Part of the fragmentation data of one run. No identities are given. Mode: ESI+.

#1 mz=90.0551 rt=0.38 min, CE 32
No.,mz,I
1,72.0808,100
2,72.9371,26
3,70.0654,5
4,71.9293,4

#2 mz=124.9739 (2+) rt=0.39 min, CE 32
No.,mz,I
1,124.9741,100
2,111.0236,75
3,97.0285,42
4,133.9798,32
5,115.9689,30
6,88.9531,29
7,108.0445,24
8,97.0078,23
9,97.0405,20
10,82.0656,16

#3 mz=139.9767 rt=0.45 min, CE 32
No.,mz,I
1,74.0965,100
2,96.0784,25
3,114.0896,16
4,130.9818,8
5,94.0640,5

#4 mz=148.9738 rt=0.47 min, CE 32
No.,mz,I
1,84.9597,100
2,105.9347,49
3,121.0276,43
4,55.9344,14
5,111.0231,13
6,106.9915,8
7,123.9453,8
8,72.9369,8
9,71.9292,8
10,121.0636,6

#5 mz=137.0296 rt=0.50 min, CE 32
No.,mz,I
1,118.9428,100
2,95.0854,66
3,81.0698,66
4,74.9525,63
5,90.9479,50
6,100.9311,37
7,109.0646,32
8,72.9361,27
9,57.9806,25

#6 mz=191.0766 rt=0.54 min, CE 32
No.,mz,I
1,191.0767,100

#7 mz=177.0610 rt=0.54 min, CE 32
No.,mz,I
1,177.0610,100
2,90.9768,2

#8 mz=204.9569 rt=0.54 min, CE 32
No.,mz,I
1,90.9767,100
2,130.1425,7
3,113.1156,5

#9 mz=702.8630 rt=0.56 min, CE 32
No.,mz,I
1,226.9512,100
2,158.9641,46
3,90.9767,44
4,362.9260,28
5,430.9128,10
6,294.9387,6

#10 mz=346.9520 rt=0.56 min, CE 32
No.,mz,I
1,90.9766,100
2,158.9640,63
3,226.9518,23
4,210.9774,4

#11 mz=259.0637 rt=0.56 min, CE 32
No.,mz,I
1,191.0766,100
2,122.9245,43

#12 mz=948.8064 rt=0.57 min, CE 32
No.,mz,I
1,226.9513,100
2,158.9641,50
3,242.9253,42
4,90.9767,37
5,362.9258,25
6,430.9142,25
7,106.9506,18
8,174.9380,14
9,378.9002,10
10,446.8859,8

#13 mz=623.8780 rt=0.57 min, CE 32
No.,mz,I
1,226.9516,100
2,90.9768,98
3,158.9628,79
4,163.4124,32

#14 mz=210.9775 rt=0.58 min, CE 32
No.,mz,I
1,90.9767,100
2,142.9906,5

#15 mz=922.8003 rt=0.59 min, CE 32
No.,mz,I
1,226.9513,100
2,90.9767,78
3,158.9642,70
4,216.9227,51
5,218.9196,23
6,80.9480,23
7,242.9256,13
8,82.9447,10
9,362.9287,7
10,96.9215,7

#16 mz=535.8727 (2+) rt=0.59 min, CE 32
No.,mz,I
1,216.9227,100
2,80.9479,52
3,206.8940,30
4,90.9767,27
5,226.9515,23
6,158.9642,16
7,264.8536,10
8,342.8674,9
9,274.8808,9
10,332.8391,6

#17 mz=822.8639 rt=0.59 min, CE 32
No.,mz,I
1,226.9515,100
2,90.9768,77
3,218.9198,74
4,158.9641,63
5,216.9222,48
6,80.9479,35
7,82.9449,31
8,96.9219,23
9,414.8492,21
10,354.8960,21

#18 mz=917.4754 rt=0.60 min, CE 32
No.,mz,I
1,216.9228,100
2,90.9767,71
3,80.9479,70
4,226.9514,60
5,158.9642,51
6,206.8938,33
7,218.9199,26
8,392.7959,18
9,82.9449,18
10,208.8904,17

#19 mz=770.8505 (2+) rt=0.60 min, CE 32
No.,mz,I
1,216.9230,100
2,226.9518,73
3,158.9642,44
4,206.8955,40
5,392.7949,30
6,254.8239,28
7,256.8190,27
8,264.8520,22
9,382.7653,20
10,266.8494,19

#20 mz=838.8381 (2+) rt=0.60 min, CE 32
No.,mz,I
1,216.9227,100
2,226.9506,48
3,206.8947,43
4,158.9647,33
5,256.8212,24
6,218.9204,23
7,392.7953,23
8,266.8494,22
9,264.8551,21
10,382.7650,20

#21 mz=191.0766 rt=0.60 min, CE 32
No.,mz,I
1,191.0778,100
2,80.9479,31
3,173.0296,26
4,62.9818,4
5,84.0812,3
6,173.0607,2
7,130.0858,2
8,150.9862,1

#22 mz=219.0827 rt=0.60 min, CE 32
No.,mz,I
1,82.9448,100
2,219.0824,61
3,90.9766,37
4,159.0505,27
5,177.0621,13
6,100.8997,4

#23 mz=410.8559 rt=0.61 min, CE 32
No.,mz,I
1,177.0258,100
2,155.7059,30
3,52.9342,26
4,403.8836,26
5,149.2285,22
6,52.8817,22
7,92.4694,22

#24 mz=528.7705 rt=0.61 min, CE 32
No.,mz,I
1,177.0254,100
2,80.9481,34
3,254.8241,26
4,196.8667,23
5,120.0030,17
6,117.9045,16
7,500.9944,15

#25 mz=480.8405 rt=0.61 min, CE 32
No.,mz,I
1,191.0406,100
2,306.9696,13
3,191.0766,10
4,80.9480,8
5,248.9998,6

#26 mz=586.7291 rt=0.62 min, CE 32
No.,mz,I
1,191.0402,100
2,359.0913,24
3,192.0460,16
4,204.2200,8
5,177.0248,8
6,245.2734,7

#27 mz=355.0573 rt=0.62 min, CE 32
No.,mz,I
1,150.0143,100
2,191.0410,92
3,177.0264,62
4,74.4751,31

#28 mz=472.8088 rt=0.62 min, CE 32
No.,mz,I
1,191.0401,100
2,320.4173,23
3,211.9455,23
4,108.0190,19
5,104.3112,18
6,66.6689,18
7,62.1009,17

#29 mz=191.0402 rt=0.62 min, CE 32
No.,mz,I
1,191.0402,100
2,173.0296,15
3,62.9816,1
4,173.0611,1
5,151.8119,1

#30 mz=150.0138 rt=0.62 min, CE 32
No.,mz,I
1,120.0028,100
2,150.0153,63
3,62.9818,45
4,105.9349,26
5,104.0718,12

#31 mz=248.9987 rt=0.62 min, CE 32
No.,mz,I
1,191.0402,100

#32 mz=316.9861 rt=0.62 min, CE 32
No.,mz,I
1,191.0415,100
2,169.9865,49

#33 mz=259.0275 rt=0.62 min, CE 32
No.,mz,I
1,105.1106,100
2,104.1070,67
3,125.0001,17
4,185.0765,10
5,184.0734,6
6,87.1003,5
7,126.0030,5
8,86.0964,4

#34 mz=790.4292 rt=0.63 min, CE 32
No.,mz,I
1,280.0911,100
2,104.1068,78
3,191.0413,48
4,221.0164,45
5,447.7525,35
6,133.0046,34
7,302.7650,34

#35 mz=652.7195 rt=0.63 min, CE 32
No.,mz,I
1,280.0925,100
2,191.0410,72
3,221.0195,72
4,104.1069,69
5,100.9362,36

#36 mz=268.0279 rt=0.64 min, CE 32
No.,mz,I
1,106.0508,100
2,52.6601,94
3,204.0925,94

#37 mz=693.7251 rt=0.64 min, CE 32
No.,mz,I
1,104.1067,100
2,280.0943,87
3,221.0179,43
4,371.4361,29
5,643.1326,28
6,302.7786,28
7,136.0450,28
8,102.8785,24

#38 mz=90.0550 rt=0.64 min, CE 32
No.,mz,I
1,90.0555,100
2,72.0810,93

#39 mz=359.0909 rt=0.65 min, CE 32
No.,mz,I
1,191.0399,100
2,76.9688,29
3,89.5822,28
4,211.6210,26

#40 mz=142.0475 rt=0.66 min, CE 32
No.,mz,I
1,96.0805,100
2,142.0500,62

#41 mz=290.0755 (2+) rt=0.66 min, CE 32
No.,mz,I
1,200.0441,100
2,191.0388,68
3,182.0333,17
4,158.9963,14
5,200.5454,13
6,161.0284,13
7,152.0229,11
8,170.0344,10
9,155.0280,9
10,191.5406,9

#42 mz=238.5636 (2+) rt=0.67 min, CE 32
No.,mz,I
1,238.5640,100
2,208.5535,92
3,157.5381,80
4,201.5479,74
5,171.5343,66
6,225.0456,62
7,184.0741,58
8,104.1069,54
9,129.5246,47
10,85.0287,46

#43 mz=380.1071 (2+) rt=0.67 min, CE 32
No.,mz,I
1,200.0445,100
2,191.0389,50
3,182.0344,24
4,290.0766,18
5,155.0283,15
6,158.9991,13
7,170.0327,13
8,200.5473,12
9,681.9603,11
10,219.0165,10

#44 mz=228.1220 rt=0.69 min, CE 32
No.,mz,I
1,114.0664,100
2,115.0701,67
3,211.9938,35
4,210.9899,28
5,193.9830,22
6,112.8816,14
7,163.0186,14
8,178.9847,13
9,104.0485,12

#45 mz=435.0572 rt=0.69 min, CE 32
No.,mz,I
1,158.9968,100
2,219.0173,73
3,279.0387,40
4,98.9755,23
5,273.0031,16
6,177.0063,12
7,254.9941,11
8,377.6764,9

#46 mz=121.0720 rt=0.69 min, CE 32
No.,mz,I
1,61.0400,100
2,80.8050,38
3,61.2581,33
4,103.8490,33

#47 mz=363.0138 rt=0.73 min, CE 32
No.,mz,I
1,270.9660,100
2,182.9503,93
3,160.0328,36
4,96.3144,21

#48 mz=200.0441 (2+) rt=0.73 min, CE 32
No.,mz,I
1,84.9598,100
2,70.0651,72
3,218.0336,71
4,172.0282,68
5,190.0384,61
6,183.9113,43
7,154.0181,37
8,158.9978,25
9,181.9445,23
10,122.0117,19

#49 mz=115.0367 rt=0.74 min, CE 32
No.,mz,I
1,70.0652,100

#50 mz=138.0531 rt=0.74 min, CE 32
No.,mz,I
1,138.0548,100
2,94.0652,3
3,96.0447,2
4,73.9368,2

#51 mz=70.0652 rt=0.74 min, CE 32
No.,mz,I
1,70.0652,100
2,68.0495,2

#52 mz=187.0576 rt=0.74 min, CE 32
No.,mz,I
1,187.0576,100
2,111.9456,1

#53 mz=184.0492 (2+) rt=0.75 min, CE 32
No.,mz,I
1,221.0332,100
2,69.0336,78
3,184.0490,70
4,57.0338,66
5,203.0227,62
6,263.0438,57
7,175.0440,53
8,153.0309,31
9,162.0361,29
10,239.0434,28

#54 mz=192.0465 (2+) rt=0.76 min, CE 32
No.,mz,I
1,177.9566,100
2,69.0337,79
3,145.9667,74
4,237.0054,74
5,221.0331,63
6,57.0337,62
7,162.0356,43
8,159.9460,39
9,127.9560,38
10,279.0160,37

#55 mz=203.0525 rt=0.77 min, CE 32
No.,mz,I
1,203.0526,100
2,144.1013,6
3,104.9631,6
4,70.0654,3
5,116.0702,3
6,114.0654,3
7,115.0693,3
8,98.9761,2
9,172.1039,2

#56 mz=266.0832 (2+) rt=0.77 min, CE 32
No.,mz,I
1,248.1125,100
2,238.0078,50
3,184.0492,42
4,230.1028,41
5,202.1079,21
6,249.0285,11
7,116.0697,10
8,237.0067,10
9,239.0074,9
10,104.0708,9

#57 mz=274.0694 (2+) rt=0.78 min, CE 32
No.,mz,I
1,121.0285,100
2,167.0341,84
3,197.0443,65
4,179.0340,31
5,151.0388,28
6,172.0588,24
7,196.0614,22
8,256.0858,20
9,60.0449,20
10,214.0717,19

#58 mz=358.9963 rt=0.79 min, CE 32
No.,mz,I
1,315.0060,100
2,289.0270,38
3,359.0000,37
4,333.0168,32
5,271.0161,19
6,263.0484,18
7,163.9801,15
8,247.0175,12
9,219.0217,8
10,205.0058,7

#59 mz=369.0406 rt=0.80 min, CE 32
No.,mz,I
1,309.0400,100
2,311.0370,96
3,335.0168,69
4,353.0273,68
5,291.0270,54
6,293.0241,52
7,355.0241,52
8,337.0121,48
9,325.0052,43
10,265.9905,38

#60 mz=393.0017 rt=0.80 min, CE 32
No.,mz,I
1,358.9966,100
2,315.0066,81
3,333.0172,27
4,289.0275,18
5,149.0226,11
6,263.0489,10
7,271.0161,9
8,247.0148,5
9,163.9809,5
10,205.0045,5

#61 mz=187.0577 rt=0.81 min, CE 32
No.,mz,I
1,187.0562,100
2,172.9927,73
3,80.9451,28
4,144.9975,23
5,169.1047,22
6,159.9848,21
7,154.9828,18
8,116.9667,14
9,144.9605,14
10,131.9540,13

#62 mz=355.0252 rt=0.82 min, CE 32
No.,mz,I
1,311.0343,100
2,355.0220,69
3,337.0164,55
4,293.0264,52
5,267.0493,49
6,141.9978,32
7,249.0334,29
8,195.0237,26
9,116.9662,24
10,153.9975,20

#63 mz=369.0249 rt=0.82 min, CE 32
No.,mz,I
1,311.0350,100
2,309.0384,97
3,353.0294,91
4,335.0176,75
5,291.0292,61
6,337.0145,55
7,293.0242,48
8,265.0513,47
9,355.0260,40
10,325.0059,39

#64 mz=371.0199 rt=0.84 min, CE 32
No.,mz,I
1,311.0354,100
2,337.0147,78
3,355.0245,75
4,293.0248,56
5,267.0453,37
6,141.9980,32
7,116.9665,25
8,195.0242,24
9,249.0352,24
10,80.9451,17

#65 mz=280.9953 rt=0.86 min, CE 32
No.,mz,I
1,174.9689,100
2,266.9981,44
3,265.0193,32
4,132.9586,21
5,73.0469,19
6,220.9760,16
7,234.9900,16
8,186.9688,14
9,248.9887,9
10,198.9687,8

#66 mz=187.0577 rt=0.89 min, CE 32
No.,mz,I
1,172.9925,100
2,187.0553,51
3,80.9451,32
4,144.9974,30
5,116.9664,27
6,159.9845,22
7,154.9816,19
8,144.9595,17
9,168.9259,14
10,130.9817,13

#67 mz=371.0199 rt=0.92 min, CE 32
No.,mz,I
1,311.0360,100
2,337.0129,68
3,355.0236,58
4,293.0236,49
5,267.0481,34
6,141.9976,29
7,116.9665,23
8,195.0231,22
9,249.0343,21
10,272.0125,21

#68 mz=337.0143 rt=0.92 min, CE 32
No.,mz,I
1,311.0375,100
2,218.8676,82
3,267.0443,78
4,141.9975,72
5,116.9667,65
6,293.0263,60
7,195.0249,41
8,80.9452,40
9,220.8840,39
10,249.0360,37

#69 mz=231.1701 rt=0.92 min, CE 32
No.,mz,I
1,231.1718,100
2,213.9197,48
3,183.9149,33
4,213.0388,30
5,136.9058,28
6,70.0659,26
7,142.0193,21
8,220.8832,17
9,84.9600,13
10,170.9128,12

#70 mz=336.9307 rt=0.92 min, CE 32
No.,mz,I
1,336.9317,100
2,311.0351,77
3,141.9974,75
4,218.8687,70
5,267.0461,57
6,116.9664,51
7,293.0234,48
8,195.0268,42
9,249.0356,36
10,202.8743,35

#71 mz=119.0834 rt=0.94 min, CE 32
No.,mz,I
1,73.0844,100
2,72.0809,32
3,56.0579,8
4,56.9425,5
5,74.9530,5

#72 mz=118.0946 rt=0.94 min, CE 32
No.,mz,I
1,72.0809,100
2,55.0546,9

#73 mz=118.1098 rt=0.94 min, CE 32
No.,mz,I
1,72.0808,100
2,55.0545,8

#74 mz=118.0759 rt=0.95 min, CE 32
No.,mz,I
1,72.0808,100
2,55.0545,8

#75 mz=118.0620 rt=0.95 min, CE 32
No.,mz,I
1,72.0808,100
2,55.0546,8

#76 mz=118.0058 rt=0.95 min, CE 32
No.,mz,I
1,72.0809,100
2,55.0546,8

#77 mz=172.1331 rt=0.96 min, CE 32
No.,mz,I
1,172.1330,100
2,159.0131,17
3,80.9450,6
4,116.9663,6
5,158.0172,5
6,159.9850,4
7,130.9819,4
8,144.9975,3
9,131.9542,2
10,154.9825,2

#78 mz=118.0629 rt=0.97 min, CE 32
No.,mz,I
1,72.0808,100
2,55.0545,8

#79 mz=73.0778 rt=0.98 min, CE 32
No.,mz,I
1,55.0545,100
2,56.0578,46
3,58.0607,7

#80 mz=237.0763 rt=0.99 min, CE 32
No.,mz,I
1,224.0639,100
2,208.0701,36
3,84.9590,30
4,219.8997,22
5,223.9800,21

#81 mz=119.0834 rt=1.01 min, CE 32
No.,mz,I
1,56.9424,100
2,74.9528,79
3,73.0844,75
4,72.9372,61
5,90.9477,57
6,72.0808,27
7,101.1156,27
8,100.9317,25
9,88.9323,19
10,56.0579,7

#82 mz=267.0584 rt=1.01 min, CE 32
No.,mz,I
1,267.0583,100
2,267.1900,1

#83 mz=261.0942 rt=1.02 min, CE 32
No.,mz,I
1,158.9977,100
2,140.9864,90
3,203.0542,87
4,177.0074,79
5,202.9866,69
6,84.9602,47

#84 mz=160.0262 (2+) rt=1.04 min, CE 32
No.,mz,I
1,84.9599,100
2,155.0448,72
3,131.9823,65
4,145.9989,60
5,98.9754,58
6,101.0600,51
7,151.0208,47
8,102.9486,40
9,177.9563,38
10,132.0643,36

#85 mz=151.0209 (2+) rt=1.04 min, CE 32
No.,mz,I
1,104.9634,100
2,88.9684,83
3,74.9528,39
4,72.9371,38
5,118.9427,36
6,132.9584,33
7,86.9528,23
8,90.9477,22
9,56.9425,20
10,100.9320,17

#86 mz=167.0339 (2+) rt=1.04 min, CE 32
No.,mz,I
1,84.9597,100
2,105.9347,39
3,149.9613,33
4,106.9638,33
5,104.9483,27
6,139.0179,22
7,121.0077,20
8,111.0234,15
9,123.9454,14
10,106.9911,13

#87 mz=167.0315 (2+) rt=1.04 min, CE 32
No.,mz,I
1,84.9598,100
2,105.9349,36
3,106.9639,28
4,104.9486,27
5,149.9612,25
6,139.0180,22
7,121.0081,16
8,111.0236,14
9,91.9404,14
10,106.9911,13

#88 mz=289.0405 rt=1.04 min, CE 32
No.,mz,I
1,289.0399,100
2,229.0200,14
3,87.9773,9
4,90.9773,9
5,57.0258,6

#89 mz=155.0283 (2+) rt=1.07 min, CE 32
No.,mz,I
1,83.0071,100
2,165.0069,74
3,119.0178,53
4,146.9964,50
5,92.0124,50
6,110.0124,47
7,201.0069,46
8,128.9859,43
9,100.9912,37
10,55.0181,28

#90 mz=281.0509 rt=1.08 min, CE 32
No.,mz,I
1,188.9845,100
2,116.9633,97
3,281.0508,65
4,160.9895,55
5,266.9995,46
6,174.9692,39
7,234.9894,32
8,265.0201,31
9,206.9945,29
10,73.0467,20

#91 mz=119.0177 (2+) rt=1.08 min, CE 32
No.,mz,I
1,110.9753,100
2,83.0073,79
3,128.9863,72
4,73.0844,42
5,101.1157,39
6,56.9425,38
7,92.0128,32
8,72.9376,32
9,74.9528,31
10,146.9968,30

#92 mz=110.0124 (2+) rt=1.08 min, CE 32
No.,mz,I
1,56.9651,100
2,128.9861,94
3,100.9912,41
4,83.0072,38
5,82.0651,29
6,146.9977,27
7,55.0181,27
8,53.4469,15
9,83.3579,14

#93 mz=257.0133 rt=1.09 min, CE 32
No.,mz,I
1,156.9976,100
2,184.9918,72
3,203.0028,65
4,130.9820,34
5,184.9515,12
6,112.9713,7

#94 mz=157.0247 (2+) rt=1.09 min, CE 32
No.,mz,I
1,130.9819,100
2,168.9998,15
3,85.0037,15
4,116.9660,12
5,94.0088,10
6,121.0145,10
7,112.9715,9
8,150.9896,8
9,204.9985,8
10,112.0083,7

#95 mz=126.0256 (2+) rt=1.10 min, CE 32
No.,mz,I
1,108.0444,100
2,80.0495,30
3,109.0274,16
4,84.0447,16
5,98.0601,14
6,128.9858,7
7,55.0183,7
8,81.0345,7
9,83.0070,6
10,81.0446,6

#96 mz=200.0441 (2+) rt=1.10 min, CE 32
No.,mz,I
1,119.0177,100
2,110.0122,41
3,145.9981,38
4,128.0232,23
5,132.0252,21
6,155.0281,15
7,144.9978,14
8,172.0155,14
9,146.0233,14
10,128.9863,13

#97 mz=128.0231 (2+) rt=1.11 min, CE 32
No.,mz,I
1,82.0651,100
2,100.0758,25
3,57.0450,18
4,56.9650,14
5,86.0599,12
6,84.9598,9
7,110.0600,9
8,55.0546,6
9,110.9758,5
10,84.0805,5

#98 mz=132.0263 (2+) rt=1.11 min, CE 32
No.,mz,I
1,87.0264,100
2,61.0109,38
3,85.0281,13
4,105.0011,8
5,105.0368,7
6,85.0103,5
7,77.0052,5
8,58.9953,4
9,56.9422,4
10,104.9631,4

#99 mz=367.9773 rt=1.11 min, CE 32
No.,mz,I
1,233.9554,100
2,135.0033,55
3,264.9892,55
4,324.0012,47
5,169.9253,39
6,283.9099,28
7,87.1063,26

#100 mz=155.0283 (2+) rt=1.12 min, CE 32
No.,mz,I
1,83.0072,100
2,128.9861,95
3,146.9966,73
4,110.0127,62
5,201.0061,61
6,119.0179,55
7,100.9910,52
8,110.9758,45
9,74.0014,41
10,55.0181,31

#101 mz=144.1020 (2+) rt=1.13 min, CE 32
No.,mz,I
1,144.1026,100
2,98.0604,62
3,84.9598,49
4,99.0442,47
5,116.9636,47
6,98.0967,45
7,130.9819,41
8,56.9425,40
9,72.9373,37
10,90.9479,34

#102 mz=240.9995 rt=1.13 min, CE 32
No.,mz,I
1,168.9787,100
2,229.0012,65
3,186.9899,63
4,227.0245,62
5,225.0440,35
6,183.9130,25
7,195.0152,23
8,211.0296,20
9,104.9846,16
10,141.9375,15

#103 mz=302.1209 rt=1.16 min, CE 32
No.,mz,I
1,302.1235,100
2,112.0997,32
3,284.0488,30
4,182.0784,29
5,249.0208,27
6,135.0036,22
7,143.0332,17
8,259.9754,14
9,243.0049,13
10,286.0251,12

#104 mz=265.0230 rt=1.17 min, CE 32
No.,mz,I
1,158.9973,100
2,251.0176,98
3,98.9757,88
4,144.9811,74
5,205.0061,47
6,162.9913,39
7,174.9908,39
8,165.0079,36
9,177.0071,35
10,265.0242,34

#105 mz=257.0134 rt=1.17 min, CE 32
No.,mz,I
1,243.0037,100
2,257.0172,67
3,246.9959,31
4,224.9937,28
5,88.9527,18
6,240.9501,16
7,214.0034,12
8,213.0197,11
9,229.0245,11
10,162.8998,9

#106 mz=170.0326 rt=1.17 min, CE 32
No.,mz,I
1,142.0434,100
2,153.0120,55
3,127.0330,23
4,141.0408,21
5,126.0302,8
6,152.0054,6
7,99.0377,5

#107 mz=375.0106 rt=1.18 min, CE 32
No.,mz,I
1,243.0036,100
2,375.0108,74
3,224.9930,73
4,350.0156,59
5,332.0050,56
6,206.9803,26
7,261.0142,24
8,307.0098,16
9,181.9868,15
10,163.9771,9

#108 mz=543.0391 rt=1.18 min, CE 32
No.,mz,I
1,375.0107,100
2,243.0034,38
3,393.0212,35
4,224.9930,30
5,332.0051,30
6,350.0156,29
7,206.9826,11
8,261.0141,9
9,307.0089,6

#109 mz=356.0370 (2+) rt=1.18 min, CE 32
No.,mz,I
1,169.0357,100
2,375.0110,34
3,393.0217,12
4,332.0026,10
5,243.0028,8
6,350.0171,8
7,224.9934,7
8,141.0406,6
9,376.0057,4

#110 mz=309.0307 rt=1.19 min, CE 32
No.,mz,I
1,295.0154,100
2,277.0049,8
3,144.9972,8
4,252.0097,4

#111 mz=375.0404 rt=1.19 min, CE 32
No.,mz,I
1,243.0035,100
2,224.9931,72
3,332.0051,59
4,350.0156,55
5,206.9800,25
6,261.0138,23
7,181.9875,16
8,307.0096,15
9,163.9773,10
10,199.0136,8

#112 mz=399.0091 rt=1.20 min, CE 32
No.,mz,I
1,243.0036,100
2,399.0120,44
3,379.0325,39
4,224.9925,38
5,261.0141,33
6,124.9910,27
7,143.0012,25
8,381.0256,24
9,311.0304,23
10,373.0107,21

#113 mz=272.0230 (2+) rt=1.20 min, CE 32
No.,mz,I
1,169.0351,100
2,244.0058,82
3,253.9907,47
4,225.9959,46
5,243.0038,36
6,84.9599,29
7,262.0180,22
8,375.0121,16
9,224.9953,14
10,261.0146,13

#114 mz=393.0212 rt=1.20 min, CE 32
No.,mz,I
1,375.0108,100
2,243.0042,63
3,224.9932,47
4,350.0176,42
5,332.0046,40
6,206.9823,19
7,261.0212,13
8,214.9715,10
9,181.9854,9
10,307.0115,8

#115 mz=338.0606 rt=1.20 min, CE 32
No.,mz,I
1,169.0357,100
2,170.0384,87
3,169.0686,4

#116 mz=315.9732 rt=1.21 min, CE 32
No.,mz,I
1,116.0707,100
2,230.9561,61
3,141.0143,28
4,283.9421,27
5,169.0358,25
6,298.0023,25

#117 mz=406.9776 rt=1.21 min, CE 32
No.,mz,I
1,375.0086,100
2,243.0043,56
3,283.9712,49
4,350.0172,44
5,265.9627,41
6,332.0065,37
7,393.0216,34
8,169.0353,33
9,224.9939,27
10,215.0185,19

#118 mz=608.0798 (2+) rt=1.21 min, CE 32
No.,mz,I
1,169.0356,100
2,670.1338,71
3,438.6985,52
4,89.3864,47

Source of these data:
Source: Homo sapiens
Mass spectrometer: Thermo Q Exactive HF-X Orbitrap
Run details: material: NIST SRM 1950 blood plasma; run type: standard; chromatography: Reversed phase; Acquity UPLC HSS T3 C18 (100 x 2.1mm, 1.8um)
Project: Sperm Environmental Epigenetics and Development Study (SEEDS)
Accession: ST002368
